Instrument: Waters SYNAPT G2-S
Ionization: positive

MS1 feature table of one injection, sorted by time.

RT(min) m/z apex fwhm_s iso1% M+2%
7.99 680.614 5.4e3 30 - -
7.99 770.367 3.5e3 72 - -
7.99 667.317 2.6e3 33 - -
8.08 734.351 4.4e3 63 - -
8.08 735.353 3.6e3 47 - -
8.08 642.323 3.3e3 30 - -
8.08 728.368 3.2e3 21 - -
8.08 624.317 3.1e3 60 - -
8.08 701.361 2.5e3 56 - -
8.08 662.327 2.0e3 37 - -
8.14 687.344 7.8e3 39 - -
8.14 755.363 7.5e3 26 - -
8.14 791.372 6.6e3 33 - -
8.14 648.317 5.6e3 33 - -
8.14 827.143 5.5e3 42 - -
8.14 836.405 4.4e3 72 - -
8.14 683.351 3.8e3 98 - -
8.14 239.088 3.6e3 17 - -
8.14 699.326 3.6e3 42 - -
8.14 766.354 3.5e3 22 - -
8.14 789.376 3.3e3 21 - -
8.14 656.308 2.6e3 39 - -
8.14 783.365 2.5e3 39 - -
8.14 827.740 2.5e3 30 - -
8.14 846.407 2.2e3 42 - -
8.14 814.378 2.0e3 35 - -
8.14 715.364 1.9e3 25 - -
8.14 140.068 1.8e3 82 - -
8.22 492.258 5.7e3 26 49 -
8.22 590.315 3.3e3 51 - -
8.22 827.539 3.1e3 33 - -
8.22 653.315 2.9e3 21 - -
8.22 826.939 2.7e3 43 - -
8.22 583.300 2.3e3 38 - -
8.22 671.327 2.2e3 89 - -
8.22 848.762 2.0e3 17 - -
8.22 709.370 1.7e3 25 - -
8.28 841.104 7.1e3 17 166 -
8.28 190.933 5.3e3 373 - -
8.28 630.325 5.2e3 39 - -
